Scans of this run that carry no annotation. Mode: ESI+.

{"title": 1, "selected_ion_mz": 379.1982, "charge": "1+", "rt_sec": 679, "x": [379.198,365.190,365.148,304.852,277.098,262.127,240.109,233.073,217.087,205.089,161.063,144.073,89.060,67.015], "i": [999,30,25,22,24,59,32,41,26,23,63,66,123,40]}

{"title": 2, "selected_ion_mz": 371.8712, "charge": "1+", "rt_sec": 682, "x": [328.163,293.090,277.101,240.112,218.100,196.083,174.072,133.086,131.060,130.046,89.060,86.018,67.018,64.007], "i": [249,100,111,112,149,131,431,331,999,412,704,125,116,209]}

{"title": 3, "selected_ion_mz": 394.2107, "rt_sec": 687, "x": [394.210,388.897,387.204,345.164], "i": [999,17,14,21]}

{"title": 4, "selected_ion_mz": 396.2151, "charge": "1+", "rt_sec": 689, "x": [396.217,379.198,320.925,307.137,288.131,218.103,175.052,166.090,145.070,133.053,111.042,91.052,89.060,67.015], "i": [956,504,167,363,518,561,492,272,834,935,999,173,897,981]}

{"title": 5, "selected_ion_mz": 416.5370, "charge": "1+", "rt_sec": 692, "x": [401.204,389.841,385.850,233.067,195.062,189.044,176.052,145.017,133.085,129.013,119.083,119.052,107.005,89.061], "i": [796,428,644,999,310,856,330,418,874,483,483,403,516,400]}

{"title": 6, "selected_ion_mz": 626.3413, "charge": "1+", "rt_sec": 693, "x": [626.341,616.829,604.333,466.285,252.149,247.134,155.083,141.080,133.064,119.085,101.060,81.070,81.034,55.054], "i": [999,16,22,16,18,24,19,18,19,15,45,17,59,29]}

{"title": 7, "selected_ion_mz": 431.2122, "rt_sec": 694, "x": [431.212,416.212,415.873,413.249,409.879,274.784,221.095,117.094], "i": [999,63,53,8,5,9,11,8]}

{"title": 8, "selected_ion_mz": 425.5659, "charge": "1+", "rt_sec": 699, "x": [391.194,322.830,219.082,177.110,175.054,144.074,134.057,133.086,133.055,131.026,111.042,90.978,89.057,67.013], "i": [127,106,118,146,252,267,165,120,156,106,999,149,140,349]}

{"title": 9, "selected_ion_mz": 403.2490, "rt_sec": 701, "x": [403.249,374.226,353.214,309.183,265.163,243.151,221.138,199.124,177.112,168.109,161.118,133.085,89.058,58.041], "i": [999,11,13,22,15,53,51,26,51,22,13,46,34,18]}

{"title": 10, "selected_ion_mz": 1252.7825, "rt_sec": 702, "x": [1252.779,1249.736,1248.886,1248.763,1247.281,1246.822,1245.063,1241.119,1238.356,1000.711,1000.568,977.408,133.089,54.938], "i": [999,31,17,72,35,71,14,72,10,16,72,10,30,13]}

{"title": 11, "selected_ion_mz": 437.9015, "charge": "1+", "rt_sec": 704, "x": [437.902,423.226,393.876,306.148,240.117,205.096,177.111,155.096,144.076,133.084,132.058,89.060,87.041,80.054], "i": [999,29,9,8,15,21,16,8,13,19,10,57,12,10]}

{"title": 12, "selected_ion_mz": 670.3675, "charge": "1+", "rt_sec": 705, "x": [670.367,659.862,648.358,639.287,504.603,422.253,237.146,195.064,140.089,135.081,125.060,83.049,81.033,79.054], "i": [999,43,57,28,21,23,21,38,29,19,25,87,47,29]}

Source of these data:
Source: Mus musculus
Acquired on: 6545 Q-TOF LC/MS
Latitude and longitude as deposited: 40.00 N, 83.02 W
Health: ARDS model
Extract: chloroform-methanol-water (1:3:1)
Material: bronchoalveolar lavage fluid
Treatment: LPS ARDS plus IL4 engineered EVs
Project: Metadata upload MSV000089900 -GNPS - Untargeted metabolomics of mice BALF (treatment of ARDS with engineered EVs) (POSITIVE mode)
